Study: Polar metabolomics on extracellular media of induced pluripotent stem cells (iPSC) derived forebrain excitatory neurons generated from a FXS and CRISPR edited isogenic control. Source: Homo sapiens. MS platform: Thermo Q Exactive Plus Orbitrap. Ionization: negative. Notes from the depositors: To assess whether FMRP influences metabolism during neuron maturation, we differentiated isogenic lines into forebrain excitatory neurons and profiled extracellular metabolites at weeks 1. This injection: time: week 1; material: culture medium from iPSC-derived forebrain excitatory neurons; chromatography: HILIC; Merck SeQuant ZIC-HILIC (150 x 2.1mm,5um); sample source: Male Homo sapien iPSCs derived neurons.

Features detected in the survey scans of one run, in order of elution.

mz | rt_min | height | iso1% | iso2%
210.019 | 8.59 | 3.9e4 | - | -
187.097 | 8.59 | 3.4e4 | - | -
119.043 | 8.59 | 3.3e4 | - | -
216.036 | 8.61 | 6.9e4 | - | -
197.083 | 8.61 | 4.0e4 | - | -
98.035 | 8.61 | 3.9e4 | - | -
218.104 | 8.61 | 3.9e4 | - | -
137.046 | 8.61 | 3.6e4 | - | -
141.066 | 8.61 | 3.1e4 | - | -
170.081 | 8.61 | 3.1e4 | - | -
136.039 | 8.64 | 3.5e4 | - | -
284.099 | 8.66 | 1.0e5 | - | -
154.068 | 8.66 | 6.2e4 | - | -
258.071 | 8.66 | 5.5e4 | - | -
245.075 | 8.69 | 7.9e4 | 7 | -
272.087 | 8.69 | 6.5e4 | - | -
163.039 | 8.71 | 3.9e4 | - | -
448.157 | 8.71 | 3.5e4 | 12 | 20
144.066 | 8.73 | 1.1e5 | - | -
303.069 | 8.73 | 4.2e4 | - | -
358.072 | 8.74 | 3.9e4 | - | -
239.040 | 8.76 | 2.5e5 | - | -
72.008 | 8.76 | 2.0e5 | - | -
278.001 | 8.76 | 1.8e5 | - | -
144.027 | 8.76 | 1.5e5 | - | -
108.041 | 8.76 | 1.0e5 | - | -
154.055 | 8.76 | 9.5e4 | - | -
315.025 | 8.76 | 9.2e4 | - | -
154.056 | 8.76 | 8.4e4 | - | -
247.025 | 8.76 | 8.3e4 | - | -
315.123 | 8.76 | 3.8e4 | - | -
217.063 | 8.78 | 1.1e5 | - | -
253.042 | 8.78 | 1.0e5 | - | -
159.992 | 8.78 | 9.0e4 | - | -
137.046 | 8.78 | 6.4e4 | - | -
253.029 | 8.78 | 6.3e4 | - | -
253.084 | 8.78 | 6.3e4 | - | -
212.057 | 8.78 | 5.4e4 | - | -
115.050 | 8.78 | 4.7e4 | - | -
105.031 | 8.78 | 4.3e4 | - | -
166.009 | 8.78 | 4.3e4 | - | -
374.050 | 8.78 | 3.8e4 | - | -
358.085 | 8.78 | 3.7e4 | - | -
317.020 | 8.78 | 3.4e4 | - | -
297.052 | 8.78 | 3.4e4 | - | -
293.079 | 8.78 | 3.4e4 | - | -
250.085 | 8.78 | 3.3e4 | - | -
233.036 | 8.78 | 3.3e4 | - | -
158.126 | 8.78 | 3.2e4 | - | -
285.987 | 8.78 | 3.2e4 | - | -
242.068 | 8.78 | 3.0e4 | - | -
154.068 | 8.81 | 6.8e4 | - | -
336.090 | 8.81 | 4.5e4 | 20 | -
269.007 | 8.81 | 4.5e4 | - | -
146.965 | 8.83 | 5.3e4 | - | -
281.074 | 8.83 | 4.4e4 | - | -
187.062 | 8.85 | 2.3e5 | - | -
190.073 | 8.85 | 1.8e5 | - | -
133.040 | 8.85 | 1.8e5 | - | -
210.078 | 8.85 | 1.8e5 | - | -
216.089 | 8.85 | 1.7e5 | - | -
117.020 | 8.85 | 1.6e5 | - | -
94.003 | 8.85 | 1.5e5 | - | -
183.067 | 8.85 | 1.3e5 | - | -
196.062 | 8.85 | 1.3e5 | - | -
188.057 | 8.85 | 1.3e5 | - | -
356.099 | 8.85 | 1.1e5 | 14 | -
135.030 | 8.85 | 1.1e5 | - | -
120.019 | 8.85 | 1.1e5 | - | -
162.078 | 8.85 | 1.0e5 | - | -
169.051 | 8.85 | 1.0e5 | - | -
144.014 | 8.85 | 9.5e4 | - | -
89.013 | 8.85 | 9.5e4 | - | -
142.040 | 8.85 | 8.9e4 | - | -
199.062 | 8.85 | 8.8e4 | - | -
158.035 | 8.85 | 8.2e4 | - | -
132.019 | 8.85 | 7.6e4 | - | -
199.073 | 8.85 | 7.5e4 | - | -
135.019 | 8.85 | 7.3e4 | - | -
185.046 | 8.85 | 6.5e4 | - | -
187.073 | 8.85 | 6.3e4 | - | -
215.093 | 8.85 | 6.1e4 | - | -
143.035 | 8.85 | 6.1e4 | - | -
149.035 | 8.85 | 6.0e4 | - | -
190.062 | 8.85 | 6.0e4 | - | -
108.032 | 8.85 | 6.0e4 | - | -
149.054 | 8.85 | 5.4e4 | - | -
182.056 | 8.85 | 5.0e4 | - | -
144.019 | 8.85 | 5.0e4 | - | -
218.104 | 8.85 | 4.4e4 | - | -
168.041 | 8.85 | 4.1e4 | - | -
196.072 | 8.85 | 4.0e4 | - | -
220.084 | 8.85 | 4.0e4 | - | -
187.097 | 8.85 | 3.9e4 | - | -
227.068 | 8.85 | 3.8e4 | - | -
141.066 | 8.85 | 3.6e4 | - | -
231.981 | 8.85 | 3.3e4 | - | -
233.104 | 8.85 | 3.3e4 | - | -
227.105 | 8.86 | 4.8e4 | - | -
170.046 | 8.88 | 6.0e4 | - | -
257.116 | 8.88 | 5.3e4 | - | -
230.068 | 8.88 | 5.1e4 | - | -
199.985 | 8.88 | 4.7e4 | - | -
239.068 | 8.88 | 4.6e4 | - | -
215.068 | 8.88 | 4.6e4 | - | -
278.116 | 8.88 | 4.5e4 | - | -
240.100 | 8.88 | 4.4e4 | - | -
186.041 | 8.88 | 4.3e4 | - | -
238.085 | 8.88 | 4.2e4 | - | -
254.105 | 8.88 | 4.1e4 | - | -
296.127 | 8.88 | 3.3e4 | - | -
234.099 | 8.88 | 3.2e4 | - | -
147.030 | 8.90 | 1.1e5 | - | -
220.101 | 8.90 | 3.1e4 | - | -
131.081 | 8.93 | 5.5e4 | - | -
264.073 | 8.93 | 5.1e4 | - | -
77.968 | 8.93 | 4.4e4 | - | -
103.039 | 8.93 | 3.2e4 | - | -
184.007 | 8.95 | 5.5e4 | - | -
174.088 | 8.95 | 4.9e4 | - | -
182.046 | 8.95 | 4.8e4 | - | -
151.039 | 8.95 | 3.8e4 | - | -
91.049 | 8.98 | 5.4e4 | - | -
132.029 | 9.00 | 1.2e5 | - | -
165.074 | 9.00 | 3.3e4 | - | -
76.990 | 9.00 | 3.2e4 | - | -
240.871 | 9.02 | 3.9e4 | - | -
158.025 | 9.02 | 3.4e4 | - | -
170.081 | 9.02 | 3.1e4 | - | -
282.009 | 9.05 | 3.6e4 | - | -
228.932 | 9.07 | 5.0e4 | - | -
136.039 | 9.07 | 3.7e4 | - | -
188.954 | 9.07 | 3.3e4 | - | -
232.925 | 9.07 | 3.2e4 | - | -
74.992 | 9.10 | 1.7e5 | - | -
194.905 | 9.10 | 7.3e4 | - | -
218.068 | 9.10 | 4.9e4 | - | -
210.019 | 9.10 | 4.9e4 | - | -
139.006 | 9.10 | 3.8e4 | - | -
220.084 | 9.10 | 3.8e4 | - | -
174.954 | 9.10 | 3.6e4 | - | -
80.010 | 9.10 | 3.0e4 | - | -
239.105 | 9.12 | 7.3e4 | - | -
219.088 | 9.12 | 5.2e4 | - | -
187.073 | 9.12 | 4.1e4 | - | -
254.105 | 9.12 | 3.5e4 | - | -
155.035 | 9.15 | 1.2e5 | - | -
162.959 | 9.15 | 9.6e4 | - | -
203.057 | 9.15 | 6.7e4 | - | -
217.073 | 9.15 | 6.2e4 | - | -
115.029 | 9.15 | 5.9e4 | - | -
215.093 | 9.15 | 5.3e4 | - | -
140.965 | 9.15 | 5.2e4 | - | -
122.966 | 9.15 | 4.0e4 | - | -
192.077 | 9.15 | 3.4e4 | - | -
215.068 | 9.15 | 3.4e4 | - | -
170.072 | 9.15 | 3.2e4 | - | -
154.946 | 9.17 | 1.4e5 | - | -
211.073 | 9.17 | 1.2e5 | - | -
169.051 | 9.17 | 1.1e5 | - | -
182.046 | 9.17 | 8.2e4 | - | -
232.083 | 9.17 | 7.9e4 | - | -
158.054 | 9.17 | 6.6e4 | - | -
240.089 | 9.17 | 6.6e4 | - | -
227.105 | 9.17 | 5.7e4 | - | -
316.065 | 9.17 | 5.4e4 | - | -
222.915 | 9.17 | 5.0e4 | - | -
218.104 | 9.17 | 4.9e4 | - | -
226.109 | 9.17 | 4.7e4 | - | -
189.041 | 9.17 | 4.3e4 | - | -
94.040 | 9.17 | 4.0e4 | - | -
131.044 | 9.17 | 3.9e4 | - | -
153.066 | 9.17 | 3.8e4 | - | -
227.069 | 9.17 | 3.7e4 | - | -
250.012 | 9.17 | 3.6e4 | - | -
207.088 | 9.17 | 3.6e4 | - | -
256.085 | 9.17 | 3.2e4 | - | -
226.085 | 9.17 | 3.1e4 | - | -
148.961 | 9.19 | 4.7e4 | - | -
119.034 | 9.19 | 3.2e4 | - | -
190.017 | 9.22 | 9.4e4 | - | -
156.942 | 9.22 | 8.5e4 | - | -
234.035 | 9.22 | 5.4e4 | - | -
246.930 | 9.22 | 3.2e4 | - | -
206.046 | 9.22 | 3.1e4 | - | -
262.908 | 9.22 | 3.1e4 | - | -
216.036 | 9.24 | 7.4e4 | - | -
180.957 | 9.24 | 6.8e4 | - | -
110.035 | 9.27 | 2.7e5 | - | -
95.024 | 9.27 | 2.7e5 | - | -
93.008 | 9.27 | 2.6e5 | - | -
149.046 | 9.27 | 2.4e5 | - | -
173.082 | 9.27 | 1.9e5 | - | -
125.035 | 9.27 | 1.9e5 | - | -
158.046 | 9.27 | 1.6e5 | - | -
117.018 | 9.27 | 1.6e5 | - | -
120.019 | 9.27 | 1.3e5 | - | -
150.030 | 9.27 | 1.2e5 | - | -
135.030 | 9.27 | 1.2e5 | - | -
143.035 | 9.27 | 1.1e5 | - | -
